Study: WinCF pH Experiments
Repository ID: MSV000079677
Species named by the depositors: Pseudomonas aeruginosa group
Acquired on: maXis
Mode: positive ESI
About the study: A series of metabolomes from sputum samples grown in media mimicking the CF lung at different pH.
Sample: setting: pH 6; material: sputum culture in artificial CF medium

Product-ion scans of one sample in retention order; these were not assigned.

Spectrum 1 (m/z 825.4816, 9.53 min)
mz,intensity
157.1185,8
184.0731,100
252.2663,8
284.0003,10
305.9812,40
306.9822,13
419.3147,13
529.2595,8
547.2542,14
640.5868,8
645.4731,10
687.6300,13
725.5471,11
825.4758,18

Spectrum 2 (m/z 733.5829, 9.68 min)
mz,intensity
89.0554,7
101.0719,8
184.0720,100
185.0762,15
375.2474,7
430.2430,8
571.4892,7
573.4868,8
574.5001,7
589.4858,13
589.5529,13
590.4861,7
590.5563,13
733.5866,14

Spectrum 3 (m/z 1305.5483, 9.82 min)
mz,intensity
545.4840,8
621.3933,7
634.4988,9
681.3701,8
682.3610,7
683.2363,12
685.2492,100
686.2493,30
687.2487,28
687.6573,10
688.2488,15
753.4861,7
1303.5251,18
1305.5311,24

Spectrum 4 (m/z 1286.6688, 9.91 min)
mz,intensity
141.8315,6
295.0782,7
297.2436,10
457.1844,7
524.4676,7
621.3080,23
623.3076,8
644.2912,8
666.3649,100
667.3727,42
668.3757,15
669.3848,8
669.5426,7
834.4621,7

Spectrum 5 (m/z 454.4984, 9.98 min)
mz,intensity
97.0990,23
101.0662,20
101.0842,18
174.1489,25
226.2483,22
240.2329,18
252.2630,24
253.2652,16
254.2871,18
419.3911,23
436.4911,34
452.3770,24
452.5208,25
454.4973,100

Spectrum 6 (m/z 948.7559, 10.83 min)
mz,intensity
281.1331,19
288.2814,19
289.1750,23
551.3345,17
607.3933,55
607.4727,16
608.3936,32
663.4561,100
664.4564,65
665.4650,33
685.4316,16
780.5484,36
781.5356,26
781.6231,15

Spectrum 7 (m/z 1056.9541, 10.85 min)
mz,intensity
282.2644,3
394.3228,3
394.4079,100
394.4610,6
395.2018,3
395.4128,40
396.4172,7
397.3513,3
398.3564,3
607.4831,4
663.5577,30
664.5604,14
665.5612,3
1056.9517,4

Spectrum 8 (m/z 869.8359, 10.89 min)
mz,intensity
90.9994,3
164.1412,3
165.1626,12
166.1516,4
203.2177,3
204.1809,5
205.1687,4
207.1866,100
208.1783,11
209.1673,20
209.2144,4
210.1718,4
466.4555,4
685.6456,6

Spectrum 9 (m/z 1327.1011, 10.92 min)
mz,intensity
147.1463,8
194.1504,6
255.2464,6
259.2767,7
607.4821,15
607.6192,6
612.7557,6
662.8666,6
663.5538,100
664.5543,79
665.5621,16
666.5654,13
792.7047,7
818.6946,6

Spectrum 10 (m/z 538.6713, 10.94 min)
mz,intensity
132.1216,12
224.2708,13
254.3213,35
264.3055,38
274.3155,13
280.3083,13
281.1801,14
282.3217,48
291.2729,12
299.3453,26
454.8507,13
536.4047,22
536.6807,16
538.6726,100

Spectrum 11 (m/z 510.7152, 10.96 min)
mz,intensity
88.0999,2
122.1409,2
125.1674,2
182.2132,2
286.3269,2
308.1714,2
318.8371,2
423.3862,2
455.4926,2
463.4275,2
492.7015,6
493.7001,7
508.7321,17
510.7142,100

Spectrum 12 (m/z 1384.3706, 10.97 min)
mz,intensity
426.4681,5
478.5760,5
519.6568,6
536.6647,7
537.6564,7
554.6876,6
563.6319,5
698.7703,10
720.8077,5
721.7257,100
722.7283,70
723.7338,18
724.7480,5
806.8129,5

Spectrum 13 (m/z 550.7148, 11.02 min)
mz,intensity
87.0548,13
95.1011,14
124.1038,27
132.0840,15
132.1251,14
135.1365,15
170.1800,14
264.3090,66
282.3246,21
315.3472,18
319.3099,13
440.4661,13
520.6648,15
550.7111,100

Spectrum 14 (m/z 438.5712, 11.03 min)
mz,intensity
95.1022,84
111.0939,76
127.0937,86
137.1556,100
151.1259,75
151.1602,84
252.3118,70
277.2157,83
278.2693,75
306.6729,80
341.3680,83
395.4221,83
403.3479,75
404.4626,72

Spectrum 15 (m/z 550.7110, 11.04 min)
mz,intensity
106.0830,11
113.0998,9
125.1091,10
141.1539,11
166.1297,11
252.3149,10
264.3067,27
273.2448,10
361.4110,11
427.1246,11
444.5002,10
480.9750,11
520.6736,12
550.7175,100

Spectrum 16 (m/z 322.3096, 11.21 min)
mz,intensity
95.0201,15
97.0989,14
99.0518,16
110.0587,31
122.1085,13
137.0946,16
141.0635,14
165.1292,18
205.1069,14
217.1209,13
218.1296,14
238.1268,16
291.3414,14
322.3127,100

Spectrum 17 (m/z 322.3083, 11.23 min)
mz,intensity
96.0848,11
111.0764,11
121.0988,13
124.0710,12
124.0887,12
137.1316,12
140.1015,10
195.1690,12
196.2174,10
231.1989,12
232.2065,11
277.2581,10
296.9524,10
322.3086,100

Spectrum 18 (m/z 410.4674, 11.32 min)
mz,intensity
81.0708,15
95.0447,12
97.1002,14
124.0837,14
133.1013,14
142.1230,14
165.1613,12
189.1666,15
217.1956,12
221.8963,13
229.1862,12
242.2851,12
338.2641,14
410.4697,100

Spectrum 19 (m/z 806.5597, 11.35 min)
mz,intensity
89.1038,5
146.9798,8
184.0715,100
185.0739,19
397.3568,5
494.5624,6
520.5079,8
521.5088,7
605.5401,8
627.5297,7
661.6098,5
662.6178,6
747.4757,7
806.5665,10

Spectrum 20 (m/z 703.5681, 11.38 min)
mz,intensity
121.0955,10
124.0845,7
184.0724,100
206.1954,7
216.1344,7
263.2360,9
265.2663,9
279.2609,8
375.3665,7
445.1932,7
510.5580,9
563.5109,8
661.5478,9
667.2327,12

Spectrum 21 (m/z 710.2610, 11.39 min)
mz,intensity
184.0720,8
264.2665,6
495.2704,8
551.3163,7
551.3455,6
663.4493,8
667.2375,100
668.2404,48
669.2344,38
670.2356,15
685.2570,8
687.2492,7
708.2598,11
710.2659,9

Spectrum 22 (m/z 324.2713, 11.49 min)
mz,intensity
95.0841,12
99.0152,20
112.0206,22
125.1069,17
145.1010,15
183.1094,12
186.2321,15
211.1753,12
239.1280,13
269.1566,12
279.0936,21
282.1382,12
286.3074,13
324.2708,100

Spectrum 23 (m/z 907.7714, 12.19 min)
mz,intensity
305.9893,32
313.2790,33
482.5334,35
592.4985,26
603.5311,37
604.5378,43
606.5557,34
615.4955,33
747.6131,30
748.6017,32
903.7585,42
904.7608,43
905.7637,62
907.7796,100

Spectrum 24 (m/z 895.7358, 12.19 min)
mz,intensity
208.0016,19
265.2527,17
279.2357,26
385.3784,20
576.5289,17
577.5297,17
579.5459,23
592.5341,17
593.5135,17
601.5233,47
602.5252,19
615.5022,46
893.7174,36
895.7352,100

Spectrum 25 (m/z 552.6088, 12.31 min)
mz,intensity
95.0820,25
177.1624,16
252.2636,21
253.2773,18
254.2821,37
264.2670,100
270.2763,17
271.2768,21
282.2764,22
282.3131,42
550.4528,20
550.5944,96
550.6208,99
552.6007,54

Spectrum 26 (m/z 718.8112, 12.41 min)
mz,intensity
101.0737,14
149.0733,11
184.0747,100
207.8884,11
306.2031,11
395.3671,11
468.5121,11
575.4971,13
579.5359,11
608.2556,11
620.5637,17
632.5000,11
716.6864,13
718.8168,45

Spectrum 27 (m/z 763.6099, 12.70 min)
mz,intensity
145.1043,5
184.0744,100
185.0775,18
186.0809,8
385.2901,5
494.5642,6
623.5174,38
624.5100,9
625.5329,8
627.5344,13
759.5806,6
760.5977,7
761.5227,5
761.8468,6

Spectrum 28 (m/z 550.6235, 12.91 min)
mz,intensity
124.0860,16
130.1649,17
169.8526,13
197.1938,12
254.2807,16
282.3148,36
284.2923,13
298.3089,21
464.5227,15
507.5548,13
508.5471,100
509.5524,46
510.5611,22
550.6158,70

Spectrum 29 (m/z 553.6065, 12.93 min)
mz,intensity
178.1268,18
254.2851,36
268.3041,40
270.2802,23
282.3154,49
298.3119,21
311.2879,35
464.5189,24
508.5451,72
509.5446,69
510.5508,29
520.5776,21
550.6275,100
551.6014,47

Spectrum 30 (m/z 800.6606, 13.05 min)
mz,intensity
184.0730,98
185.0753,38
211.2038,28
264.2692,100
282.2832,23
540.4345,22
560.5084,32
590.5904,38
602.5935,34
603.5889,22
620.5953,72
621.5965,43
661.6119,35
662.6138,35
